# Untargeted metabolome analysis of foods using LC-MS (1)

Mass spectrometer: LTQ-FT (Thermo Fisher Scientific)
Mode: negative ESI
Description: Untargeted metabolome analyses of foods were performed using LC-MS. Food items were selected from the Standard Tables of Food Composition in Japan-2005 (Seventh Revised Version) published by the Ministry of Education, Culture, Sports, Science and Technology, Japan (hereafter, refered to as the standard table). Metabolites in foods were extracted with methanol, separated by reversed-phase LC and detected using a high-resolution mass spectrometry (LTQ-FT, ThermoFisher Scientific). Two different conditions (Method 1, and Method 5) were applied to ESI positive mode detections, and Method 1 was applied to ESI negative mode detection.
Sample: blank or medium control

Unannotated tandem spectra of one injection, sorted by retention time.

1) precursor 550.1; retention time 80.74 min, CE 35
**TALL (50-100%)** 219.9,454.2
**MEDIUM (15-50%)** 514.3,531.6
**SHORT (0-15%)** 201.9,227.2,347.7,368.5,380.2,455.1,474.5,477.6,498.1,504.4,505.3,510.9,512.4,516.1,520.0,529.1,532.2,541.1

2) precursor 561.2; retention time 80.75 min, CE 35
**TALL (50-100%)** 514.3,515.4
**MEDIUM (15-50%)** 465.3,487.6,516.8,542.0,543.1
**SHORT (0-15%)** 262.0,265.1,343.0,415.1,447.4,470.3,471.2,480.4,485.1,502.9,506.5,507.5,509.1,517.6,533.3,534.7,537.4,538.0,543.9,545.7,552.2

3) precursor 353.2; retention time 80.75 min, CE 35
**TALL (50-100%)** 335.3
**MEDIUM (15-50%)** 337.4
**SHORT (0-15%)** 183.0,185.1,259.1,277.3,307.2,309.2,315.1,317.2,336.6

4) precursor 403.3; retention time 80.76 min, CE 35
**TALL (50-100%)** 357.3,385.3
**MEDIUM (15-50%)** 323.4,339.3,359.1,367.2
**SHORT (0-15%)** 128.9,201.1,227.1,273.3,275.4,303.3,314.6,317.2,327.1,328.9,330.0,341.4,346.9,360.1,363.0,365.4,368.4,375.0,382.1,383.3,384.2,387.4

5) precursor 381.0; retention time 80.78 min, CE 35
**TALL (50-100%)** 337.1,363.3
**MEDIUM (15-50%)** 118.9,168.8,172.9,180.9,182.9,231.0,271.3,301.4,329.5,335.1,337.8,341.0,345.2
**SHORT (0-15%)** 134.0,215.1,232.0,247.1,286.5,309.8,313.4,338.6,339.3,344.3,347.1,356.7,381.2

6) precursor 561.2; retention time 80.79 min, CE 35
**TALL (50-100%)** 515.1
**MEDIUM (15-50%)** 542.8
**SHORT (0-15%)** 260.8,283.2,287.5,319.4,412.9,418.9,452.0,463.3,465.2,470.9,471.7,474.4,485.4,489.2,499.0,502.3,505.9,513.4,517.5,526.1,527.5,538.5,540.8,545.2,557.7,561.3

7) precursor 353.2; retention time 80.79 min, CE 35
**TALL (50-100%)** 335.3
**MEDIUM (15-50%)** 259.2,337.3
**SHORT (0-15%)** 169.0,183.9,269.3,271.1,277.2,281.0,283.4,307.0,309.3,317.1,319.4

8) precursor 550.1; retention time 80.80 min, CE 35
**TALL (50-100%)** 219.8,454.2
**MEDIUM (15-50%)** 201.8,514.3,532.1
**SHORT (0-15%)** 283.2,417.3,421.7,424.3,432.5,453.2,461.7,486.2,492.5,504.3,505.6,506.4,531.4,533.1,536.5,541.3

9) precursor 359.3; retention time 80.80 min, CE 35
**TALL (50-100%)** 341.3
**SHORT (0-15%)** 279.1,314.4,315.3,323.3,325.6,340.4,342.3,343.2

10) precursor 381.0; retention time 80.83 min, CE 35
**TALL (50-100%)** 231.0,337.5,362.8
**MEDIUM (15-50%)** 169.0,266.9,277.2,287.2,312.2,319.4,321.0,335.2,336.0,336.8,343.3,363.4,364.2,365.4,367.6
**SHORT (0-15%)** 123.6,165.3,227.0,292.2,323.2,331.3,345.5,347.0,353.3,372.2

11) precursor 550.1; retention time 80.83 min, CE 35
**TALL (50-100%)** 219.9,454.4
**MEDIUM (15-50%)** 514.3,532.1
**SHORT (0-15%)** 201.7,269.2,292.0,335.1,408.3,422.4,436.2,482.3,494.6,496.5,504.2,505.1,505.8,506.7,511.9,513.7,515.1,519.8,522.6,531.0,535.5,540.5

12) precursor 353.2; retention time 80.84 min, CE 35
**TALL (50-100%)** 335.2
**MEDIUM (15-50%)** 259.3,337.4
**SHORT (0-15%)** 170.9,241.3,308.9,316.0,317.4,336.1

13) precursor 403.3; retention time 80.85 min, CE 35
**TALL (50-100%)** 339.4,356.9,385.3
**MEDIUM (15-50%)** 152.9,191.3,357.6,359.1,367.1,374.9,386.2
**SHORT (0-15%)** 134.7,194.9,241.3,256.4,261.5,267.1,269.0,271.5,273.1,275.4,277.2,311.2,312.8,325.1,334.9,341.1,349.3,371.2

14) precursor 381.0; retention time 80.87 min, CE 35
**TALL (50-100%)** 337.5,363.2
**MEDIUM (15-50%)** 243.0,283.1,335.2,345.3,362.3
**SHORT (0-15%)** 119.0,167.9,169.0,184.1,194.8,287.5,297.3,299.4,312.1,319.2,323.8,325.2,331.2,333.7,336.2,341.4,343.1,351.5,360.1,365.6,381.2

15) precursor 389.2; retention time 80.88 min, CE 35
**TALL (50-100%)** 371.3
**MEDIUM (15-50%)** 159.1,373.4
**SHORT (0-15%)** 141.1,154.9,169.2,171.1,173.1,177.1,185.1,187.0,190.9,199.4,205.1,213.5,269.4,315.5,335.1,339.5,343.1,345.2,346.2,347.1,353.2,358.2,372.5,374.5,383.2

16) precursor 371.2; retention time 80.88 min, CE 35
**TALL (50-100%)** 353.2
**SHORT (0-15%)** 285.3,299.1,301.4,311.3,325.3,327.2,335.2,336.1,339.3,355.2

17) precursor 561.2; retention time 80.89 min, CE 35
**TALL (50-100%)** 515.2
**MEDIUM (15-50%)** 465.0,514.2,542.3,543.2
**SHORT (0-15%)** 206.2,208.2,237.1,261.0,304.1,314.2,321.5,410.2,433.6,435.2,441.4,446.3,464.3,473.2,481.4,489.2,495.9,509.1,517.1,525.0,525.8

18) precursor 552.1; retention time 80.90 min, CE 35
**TALL (50-100%)** 221.9,456.4
**MEDIUM (15-50%)** 203.8,455.4,506.0,514.3,516.0,534.9
**SHORT (0-15%)** 201.8,202.9,219.8,423.7,445.5,454.0,477.5,482.6,498.1,507.2,508.0,521.4,524.3,528.5,529.7,533.2,534.1,542.4,543.1,552.5

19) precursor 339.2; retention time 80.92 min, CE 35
**TALL (50-100%)** 321.3
**MEDIUM (15-50%)** 323.3
**SHORT (0-15%)** 183.0,295.2,303.5,322.2

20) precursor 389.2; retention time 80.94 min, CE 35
**TALL (50-100%)** 371.4
**MEDIUM (15-50%)** 205.0,343.1,353.3
**SHORT (0-15%)** 171.2,173.1,183.1,185.1,187.1,191.1,200.9,227.2,232.5,246.9,280.7,293.0,309.2,313.3,315.2,316.5,345.2,354.4,355.2,361.4,370.7,372.5,373.4,374.3

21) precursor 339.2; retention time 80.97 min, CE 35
**TALL (50-100%)** 321.3
**MEDIUM (15-50%)** 323.4
**SHORT (0-15%)** 183.0,295.4,303.1,311.3

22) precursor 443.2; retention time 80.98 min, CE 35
**TALL (50-100%)** 387.4,397.4,407.2,425.4
**MEDIUM (15-50%)** 160.8,197.3,237.2,295.0,321.3,335.4,353.3,355.4,381.3,385.3,388.8,389.4,424.6,427.3
**SHORT (0-15%)** 188.9,228.9,285.4,341.4,378.9,383.0,399.2,400.0,408.4,437.4

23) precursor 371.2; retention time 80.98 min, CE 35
**TALL (50-100%)** 353.3
**SHORT (0-15%)** 259.5,269.4,299.5,309.7,313.4,324.9,327.2,335.4,355.2

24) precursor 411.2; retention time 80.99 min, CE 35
**TALL (50-100%)** 357.4,365.0,367.2,376.3,383.1,393.3,395.6
**MEDIUM (15-50%)** 241.5,243.5,281.4,290.9,311.2,313.3,339.5,349.0,374.1,381.1,392.3,394.1
**SHORT (0-15%)** 141.0,201.3,223.1,254.9,289.1,341.3,343.7,373.4,375.4

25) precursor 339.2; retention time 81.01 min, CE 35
**TALL (50-100%)** 321.2
**MEDIUM (15-50%)** 323.4
**SHORT (0-15%)** 182.9,184.0,268.3,295.3,311.7

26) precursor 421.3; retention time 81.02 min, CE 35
**TALL (50-100%)** 357.3,403.3
**MEDIUM (15-50%)** 321.3,325.4,339.3,375.1,377.5
**SHORT (0-15%)** 153.1,162.9,190.9,235.1,243.4,271.1,277.8,329.5,345.3,353.1,359.1,371.5,378.2,383.2,384.9,386.2,389.8,393.4,394.1,406.2,413.8

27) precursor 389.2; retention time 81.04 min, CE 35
**TALL (50-100%)** 371.4
**MEDIUM (15-50%)** 343.2,372.3,373.3
**SHORT (0-15%)** 143.1,158.9,171.0,173.0,185.0,187.2,191.0,205.1,219.4,227.6,243.0,295.3,301.3,303.1,315.2,333.1,345.1,346.1,353.3,354.2,355.2,356.9,367.6,374.1

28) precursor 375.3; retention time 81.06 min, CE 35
**TALL (50-100%)** 357.2
**SHORT (0-15%)** 127.0,176.9,253.4,263.0,269.0,273.3,277.2,313.6,315.1,329.2,329.9,331.2,338.8,339.8,343.4,347.3,348.0,358.1,359.0,360.2,374.9

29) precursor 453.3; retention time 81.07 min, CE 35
**TALL (50-100%)** 407.4
**MEDIUM (15-50%)** 435.3
**SHORT (0-15%)** 327.2,394.3,395.9,409.4,417.0,425.8

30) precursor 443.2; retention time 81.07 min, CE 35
**TALL (50-100%)** 353.4,387.4,398.2
**MEDIUM (15-50%)** 235.3,277.3,293.0,313.9,335.4,337.2,355.4,369.0,383.1,399.9,401.5,406.2,407.2,424.5,425.3,426.2
**SHORT (0-15%)** 213.2,233.3,302.2,311.0,327.3,354.4,385.5,397.3,415.0

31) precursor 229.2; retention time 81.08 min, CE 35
**TALL (50-100%)** 211.1
**MEDIUM (15-50%)** 183.2,213.0
**SHORT (0-15%)** 75.0,76.8,92.8,100.8,115.1,127.2,129.9,163.3,167.2,169.1,185.1,193.3,201.2,227.1

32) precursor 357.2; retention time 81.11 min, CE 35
**TALL (50-100%)** 339.3
**SHORT (0-15%)** 187.2,229.2,257.2,269.2,271.3,283.2,285.2,297.3,299.4,315.4,323.1,341.3

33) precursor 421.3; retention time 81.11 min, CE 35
**TALL (50-100%)** 357.3,403.5
**MEDIUM (15-50%)** 270.9,325.4,339.2,375.0,385.1,402.9
**SHORT (0-15%)** 170.8,181.9,195.2,213.2,269.4,281.1,305.5,321.4,329.5,335.8,341.3,343.1,349.3,353.0,377.0,378.2,379.4,389.7,404.3,406.3

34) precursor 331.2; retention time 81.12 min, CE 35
**TALL (50-100%)** 313.3
**SHORT (0-15%)** 268.3,269.2,295.2

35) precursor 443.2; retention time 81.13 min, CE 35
**TALL (50-100%)** 337.2,353.4,397.4
**MEDIUM (15-50%)** 229.2,273.2,277.6,313.3,335.2,373.3,379.3,384.9,387.4,399.4,401.2,415.3,425.1,426.1
**SHORT (0-15%)** 195.1,241.3,269.3,285.3,292.9,321.4,359.4,364.5,370.8,389.4,398.4

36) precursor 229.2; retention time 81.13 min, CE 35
**TALL (50-100%)** 211.1
**MEDIUM (15-50%)** 183.2,185.2,213.2
**SHORT (0-15%)** 86.7,93.0,130.2,130.9,143.1,155.0,166.9,168.0,169.2,184.4,197.1,199.1,209.0

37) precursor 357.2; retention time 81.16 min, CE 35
**TALL (50-100%)** 339.3
**SHORT (0-15%)** 185.0,269.3,271.2,273.2,283.3,297.4,299.3,321.2,323.2,340.6,341.3

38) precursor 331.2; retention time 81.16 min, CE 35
**TALL (50-100%)** 313.2
**SHORT (0-15%)** 285.1,287.2,295.3,315.2

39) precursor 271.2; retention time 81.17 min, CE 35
**TALL (50-100%)** 253.2
**MEDIUM (15-50%)** 209.0,211.2,225.3,227.1,251.3
**SHORT (0-15%)** 130.3,155.1,163.3,167.1,183.2,199.3,201.2,207.1,213.1,230.0,239.1,241.1,243.1,255.1,271.4

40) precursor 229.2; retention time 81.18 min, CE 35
**TALL (50-100%)** 183.0,211.1
**MEDIUM (15-50%)** 185.2
**SHORT (0-15%)** 92.9,96.9,129.1,130.2,131.1,144.8,158.8,169.1,183.7,199.2,213.0,214.0

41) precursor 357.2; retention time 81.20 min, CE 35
**TALL (50-100%)** 339.3
**MEDIUM (15-50%)** 323.4
**SHORT (0-15%)** 201.2,215.3,229.2,285.3,297.4,299.3,311.1,313.2,315.3,340.7,341.5

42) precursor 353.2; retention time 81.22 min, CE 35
**TALL (50-100%)** 335.3
**SHORT (0-15%)** 241.2,259.1,277.5,295.2,307.3,309.3,317.2,336.7,337.4

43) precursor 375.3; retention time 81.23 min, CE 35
**TALL (50-100%)** 357.3
**MEDIUM (15-50%)** 343.3
**SHORT (0-15%)** 119.1,151.0,221.0,282.4,287.2,291.2,301.2,325.4,329.3,331.2,333.0,338.3,339.3,359.4,373.1

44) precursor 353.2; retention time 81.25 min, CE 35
**TALL (50-100%)** 335.2
**MEDIUM (15-50%)** 259.3,337.2
**SHORT (0-15%)** 269.0,281.2,283.3,285.4,307.3,308.2,309.2,325.2,336.2

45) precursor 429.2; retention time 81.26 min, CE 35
**TALL (50-100%)** 339.3,341.3,383.1,411.0
**MEDIUM (15-50%)** 309.3,321.3,323.4,353.2,367.2,385.2,393.3
**SHORT (0-15%)** 191.0,201.4,243.1,255.3,295.5,299.0,315.2,325.2,357.3,359.4,371.7,375.1,386.0,401.0,411.8,413.4,429.1

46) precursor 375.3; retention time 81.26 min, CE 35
**TALL (50-100%)** 357.3
**MEDIUM (15-50%)** 339.3
**SHORT (0-15%)** 197.3,199.4,225.0,253.2,255.5,293.1,305.1,315.1,320.7,329.2,331.3,332.0,337.1,340.0,341.5,343.4,345.2,358.6,359.5

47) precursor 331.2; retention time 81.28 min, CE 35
**TALL (50-100%)** 313.2
**SHORT (0-15%)** 251.2,287.0,295.3,315.4

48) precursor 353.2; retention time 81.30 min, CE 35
**TALL (50-100%)** 335.3
**MEDIUM (15-50%)** 259.2,337.3
**SHORT (0-15%)** 171.1,183.0,241.3,257.3,271.3,309.2,317.3

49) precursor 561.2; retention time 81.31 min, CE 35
**TALL (50-100%)** 515.2
**MEDIUM (15-50%)** 446.1,463.2,531.3,543.2,560.8
**SHORT (0-15%)** 229.1,240.3,247.1,271.4,289.1,317.3,348.4,349.1,368.3,371.1,413.3,415.3,421.4,441.6,444.1,454.2,481.4,493.4,517.5,523.8,537.9,561.5

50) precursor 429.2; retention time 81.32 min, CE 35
**TALL (50-100%)** 299.1,341.4,383.2,385.2,393.2,410.4,411.4
**MEDIUM (15-50%)** 163.8,263.4,279.3,281.6,285.9,313.3,314.1,323.3,324.4,329.0,339.0,343.3,357.4,367.6,386.2,399.6
**SHORT (0-15%)** 193.2,327.4,395.4,413.0,420.4

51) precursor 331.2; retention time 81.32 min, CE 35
**TALL (50-100%)** 313.3
**SHORT (0-15%)** 251.3,271.1,287.0,295.4,315.3
